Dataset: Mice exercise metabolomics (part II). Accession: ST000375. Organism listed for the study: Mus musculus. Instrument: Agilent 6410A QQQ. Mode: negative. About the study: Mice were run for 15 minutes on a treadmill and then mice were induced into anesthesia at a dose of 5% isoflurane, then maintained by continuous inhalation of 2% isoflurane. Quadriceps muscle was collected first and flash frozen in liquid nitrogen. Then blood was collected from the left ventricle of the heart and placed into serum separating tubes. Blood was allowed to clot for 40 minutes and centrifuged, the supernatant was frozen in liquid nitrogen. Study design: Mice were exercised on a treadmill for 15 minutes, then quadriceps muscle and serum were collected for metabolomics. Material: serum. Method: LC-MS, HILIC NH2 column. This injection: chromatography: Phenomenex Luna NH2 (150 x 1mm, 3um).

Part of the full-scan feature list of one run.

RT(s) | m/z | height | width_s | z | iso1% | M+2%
1259 | 208.075 | 8.0e2 | 11 | - | - | -
1259 | 477.266 | 7.6e2 | 38 | - | - | -
1260 | 338.899 | 1.2e3 | 43 | - | - | -
1260 | 176.046 | 1.0e3 | 12 | - | - | -
1260 | 505.275 | 7.3e2 | 14 | - | - | -
1261 | 195.818 | 1.9e3 | 9 | - | - | -
1261 | 366.893 | 1.6e3 | 9 | - | - | -
1261 | 199.811 | 1.2e3 | 13 | - | - | -
1261 | 274.887 | 1.2e3 | 9 | - | - | -
1261 | 176.051 | 1.1e3 | 10 | - | - | -
1261 | 196.911 | 1.0e3 | 12 | - | - | -
1261 | 276.937 | 9.7e2 | 10 | - | - | -
1262 | 272.886 | 1.2e3 | 11 | - | - | -
1262 | 313.913 | 9.8e2 | 9 | - | - | -
1262 | 345.006 | 8.6e2 | 19 | - | - | -
1263 | 136.943 | 2.1e3 | 13 | - | - | -
1263 | 255.829 | 1.4e3 | 10 | - | - | -
1263 | 194.916 | 1.2e3 | 17 | - | - | -
1263 | 162.846 | 1.2e3 | 13 | - | - | -
1263 | 289.916 | 9.4e2 | 12 | - | - | -
1264 | 195.813 | 1.6e3 | 34 | - | - | -
1264 | 174.960 | 1.5e3 | 9 | - | - | -
1264 | 157.126 | 1.3e3 | 35 | - | - | -
1264 | 489.287 | 9.6e2 | 9 | - | - | -
1264 | 219.852 | 8.8e2 | 13 | - | - | -
1264 | 325.024 | 8.7e2 | 57 | - | - | -
1265 | 311.912 | 1.4e3 | 25 | - | - | -
1265 | 276.933 | 1.2e3 | 10 | - | - | -
1265 | 198.957 | 1.0e3 | 15 | - | - | -
1265 | 352.862 | 8.9e2 | 16 | - | - | -
1265 | 518.851 | 7.2e2 | 40 | 1 | 45 | -
1265 | 439.880 | 6.4e2 | 28 | - | - | -
1266 | 461.271 | 8.1e2 | 11 | - | - | -
1267 | 155.953 | 1.2e3 | 13 | - | - | -
1267 | 398.867 | 9.4e2 | 30 | - | - | -
1267 | 268.906 | 9.0e2 | 19 | - | - | -
1267 | 380.909 | 7.2e2 | 37 | - | - | -
1268 | 880.023 | 8.5e2 | 68 | - | - | -
1269 | 209.942 | 2.2e3 | 12 | - | - | -
1270 | 290.909 | 8.1e2 | 13 | - | - | -
1271 | 199.806 | 1.1e3 | 6 | - | - | -
1271 | 433.298 | 9.9e2 | 34 | - | - | -
1272 | 249.043 | 1.4e3 | 17 | - | - | -
1272 | 197.044 | 1.1e3 | 27 | - | - | -
1272 | 143.110 | 8.3e2 | 24 | - | - | -
1272 | 294.893 | 7.1e2 | 5 | - | - | -
1273 | 274.883 | 9.6e2 | 25 | - | - | -
1273 | 177.046 | 7.1e2 | 17 | - | - | -
1274 | 329.924 | 8.6e2 | 13 | - | - | -
1275 | 395.871 | 7.6e2 | 38 | - | - | -
1276 | 372.974 | 1.1e3 | 71 | - | - | -
1276 | 211.937 | 7.3e2 | 20 | - | - | -
1276 | 293.895 | 6.8e2 | 21 | - | - | -
1278 | 337.903 | 1.5e3 | 40 | - | - | -
1278 | 198.961 | 1.1e3 | 8 | - | - | -
1278 | 115.081 | 6.9e2 | 20 | - | - | -
1279 | 366.889 | 1.5e3 | 22 | - | - | -
1279 | 260.926 | 1.0e3 | 26 | - | - | -
1279 | 289.917 | 9.4e2 | 4 | - | - | -
1280 | 208.076 | 9.2e2 | 16 | - | - | -
1280 | 276.936 | 9.0e2 | 17 | - | - | -
1280 | 59.020 | 6.9e2 | 7 | - | - | -
1281 | 248.976 | 1.2e3 | 26 | - | - | -
1281 | 440.875 | 1.2e3 | 54 | - | - | -
1281 | 365.892 | 7.3e2 | 28 | - | - | -
1282 | 274.884 | 1.0e3 | 26 | - | - | -
1282 | 261.062 | 9.4e2 | 32 | - | - | -
1282 | 331.921 | 7.4e2 | 12 | - | - | -
1282 | 318.893 | 6.9e2 | 28 | - | - | -
1283 | 174.959 | 1.6e3 | 18 | - | - | -
1283 | 162.842 | 1.5e3 | 59 | - | - | -
1283 | 311.912 | 1.3e3 | 6 | - | - | -
1283 | 212.937 | 7.9e2 | 15 | - | - | -
1283 | 230.920 | 7.6e2 | 8 | - | - | -
1284 | 257.823 | 1.3e3 | 20 | - | - | -
1284 | 313.912 | 1.2e3 | 22 | - | - | -
1284 | 164.840 | 6.6e2 | 18 | - | - | -
1284 | 635.354 | 6.5e2 | 8 | - | - | -
1285 | 196.908 | 1.5e3 | 42 | - | - | -
1286 | 489.283 | 9.4e2 | 26 | - | - | -
1286 | 256.241 | 7.5e2 | 39 | - | - | -
1287 | 195.817 | 1.5e3 | 18 | - | - | -
1287 | 335.906 | 1.4e3 | 29 | - | - | -
1287 | 283.269 | 1.4e3 | 12 | - | - | -
1287 | 285.107 | 1.0e3 | 9 | - | - | -
1287 | 294.894 | 7.2e2 | 38 | - | - | -
1287 | 289.917 | 7.0e2 | 4 | - | - | -
1288 | 248.978 | 1.1e3 | 19 | - | - | -
1288 | 219.851 | 8.1e2 | 18 | - | - | -
1290 | 259.925 | 1.2e3 | 57 | - | - | -
1290 | 171.144 | 7.0e2 | 30 | - | - | -
1291 | 314.910 | 1.8e3 | 44 | - | - | -
1291 | 257.929 | 1.7e3 | 40 | - | - | -
1291 | 260.923 | 1.2e3 | 4 | - | - | -
1291 | 311.911 | 1.1e3 | 8 | - | - | -
1291 | 176.050 | 1.0e3 | 20 | - | - | -
1291 | 155.952 | 9.9e2 | 18 | - | - | -
1291 | 143.112 | 8.6e2 | 18 | - | - | -
1291 | 268.904 | 8.2e2 | 12 | - | - | -
1291 | 352.862 | 8.0e2 | 26 | - | - | -
1291 | 156.950 | 8.0e2 | 14 | - | - | -
1291 | 477.261 | 7.2e2 | 11 | - | - | -
1291 | 705.993 | 6.9e2 | 110 | - | - | -
1292 | 272.887 | 1.2e3 | 19 | - | - | -
1292 | 268.909 | 8.8e2 | 9 | - | - | -
1293 | 249.040 | 1.4e3 | 12 | - | - | -
1293 | 289.911 | 9.0e2 | 7 | - | - | -
1293 | 325.022 | 8.2e2 | 19 | - | - | -
1293 | 212.931 | 7.4e2 | 8 | - | - | -
1294 | 474.846 | 1.2e3 | 35 | - | - | -
1294 | 505.277 | 6.4e2 | 27 | - | - | -
1295 | 143.109 | 9.0e2 | 11 | - | - | -
1295 | 276.931 | 8.2e2 | 7 | - | - | -
1295 | 208.072 | 7.3e2 | 14 | - | - | -
1295 | 211.934 | 6.7e2 | 11 | - | - | -
1296 | 299.821 | 1.0e3 | 9 | - | - | -
1296 | 259.821 | 6.9e2 | 14 | - | - | -
1297 | 343.996 | 1.3e3 | 11 | - | - | -
1297 | 338.898 | 1.2e3 | 9 | - | - | -
1297 | 290.908 | 8.9e2 | 28 | - | - | -
1297 | 313.907 | 7.5e2 | 8 | - | - | -
1297 | 397.868 | 7.1e2 | 16 | - | - | -
1299 | 173.961 | 1.8e3 | 30 | - | - | -
1299 | 283.264 | 1.4e3 | 10 | - | - | -
1299 | 332.917 | 1.3e3 | 12 | - | - | -
1299 | 59.017 | 8.5e2 | 15 | - | - | -
1299 | 156.948 | 7.5e2 | 8 | - | - | -
1299 | 461.276 | 6.8e2 | 23 | - | - | -
1300 | 174.957 | 1.6e3 | 8 | - | - | -
1300 | 214.916 | 1.2e3 | 8 | - | - | -
1300 | 157.127 | 1.2e3 | 8 | - | - | -
1300 | 134.897 | 9.4e2 | 14 | - | - | -
1301 | 162.841 | 1.4e3 | 11 | - | - | -
1302 | 311.916 | 1.0e3 | 8 | - | - | -
1302 | 193.059 | 8.8e2 | 29 | - | - | -
1302 | 293.893 | 7.1e2 | 17 | - | - | -
1303 | 521.011 | 1.7e3 | 10 | - | - | -
1303 | 174.962 | 1.7e3 | 8 | - | - | -
1303 | 257.826 | 1.2e3 | 8 | - | - | -
1304 | 338.902 | 9.3e2 | 5 | - | - | -
1304 | 276.940 | 8.6e2 | 9 | - | - | -
1305 | 197.815 | 1.6e3 | 8 | - | - | -
1305 | 366.894 | 1.2e3 | 24 | - | - | -
1305 | 155.954 | 9.8e2 | 7 | - | - | -
1305 | 440.881 | 9.3e2 | 11 | - | - | -
1305 | 143.116 | 8.9e2 | 8 | - | - | -
1307 | 287.919 | 2.0e3 | 6 | - | - | -
1307 | 474.850 | 1.1e3 | 12 | - | - | -
1307 | 219.850 | 1.0e3 | 19 | - | - | -
1307 | 274.889 | 9.0e2 | 8 | - | - | -
1307 | 197.047 | 7.6e2 | 6 | - | - | -
1308 | 261.065 | 8.0e2 | 8 | - | - | -
1308 | 345.011 | 6.6e2 | 27 | - | - | -
1309 | 364.894 | 2.2e3 | 8 | - | - | -
1309 | 160.849 | 1.7e3 | 8 | - | - | -
1309 | 195.813 | 1.7e3 | 13 | - | - | -
1309 | 162.843 | 1.3e3 | 6 | - | - | -
1309 | 337.906 | 1.2e3 | 11 | - | - | -
1309 | 198.959 | 9.0e2 | 6 | - | - | -
1309 | 477.268 | 8.0e2 | 19 | - | - | -
1309 | 289.913 | 7.9e2 | 11 | - | - | -
1309 | 433.299 | 6.5e2 | 21 | - | - | -
1309 | 263.063 | 6.5e2 | 5 | - | - | -
1310 | 249.042 | 1.3e3 | 6 | - | - | -
1310 | 366.889 | 1.1e3 | 6 | - | - | -
1310 | 199.811 | 1.0e3 | 10 | - | - | -
1310 | 331.924 | 7.5e2 | 19 | - | - | -
1310 | 397.867 | 6.5e2 | 13 | - | - | -
1311 | 257.821 | 1.4e3 | 10 | - | - | -
1311 | 272.889 | 1.1e3 | 13 | - | - | -
1311 | 414.876 | 7.7e2 | 6 | - | - | -
1311 | 380.910 | 7.2e2 | 8 | - | - | -
1312 | 197.811 | 1.8e3 | 8 | - | - | -
1312 | 337.900 | 1.3e3 | 13 | - | - | -
1312 | 332.921 | 1.1e3 | 16 | - | - | -
1312 | 440.873 | 9.0e2 | 12 | - | - | -
1312 | 325.021 | 8.4e2 | 15 | - | - | -
1312 | 997.012 | 7.9e2 | 14 | - | - | -
1312 | 116.966 | 7.4e2 | 29 | - | - | -
1312 | 160.843 | 1.4e3 | 13 | - | - | -
1312 | 255.823 | 1.3e3 | 10 | - | - | -
1312 | 157.125 | 1.3e3 | 13 | - | - | -
1314 | 297.823 | 1.2e3 | 13 | - | - | -
1314 | 343.998 | 1.1e3 | 9 | - | - | -
1314 | 261.060 | 9.2e2 | 12 | - | - | -
1314 | 259.816 | 7.7e2 | 7 | - | - | -
1314 | 209.936 | 1.7e3 | 11 | - | - | -
1314 | 314.908 | 1.6e3 | 13 | - | - | -
1314 | 162.839 | 1.5e3 | 9 | - | - | -
1314 | 395.871 | 7.2e2 | 12 | - | - | -
1316 | 283.266 | 1.6e3 | 13 | - | - | -
1316 | 257.925 | 1.3e3 | 9 | - | - | -
1316 | 249.037 | 1.2e3 | 9 | - | - | -
1316 | 313.908 | 9.4e2 | 11 | - | - | -
1316 | 260.919 | 8.0e2 | 9 | - | - | -
1316 | 880.022 | 7.8e2 | 33 | - | - | -
1316 | 230.917 | 7.2e2 | 28 | - | - | -
1316 | 477.263 | 7.1e2 | 15 | - | - | -
1318 | 173.958 | 1.8e3 | 13 | - | - | -
1318 | 214.915 | 1.3e3 | 9 | - | - | -
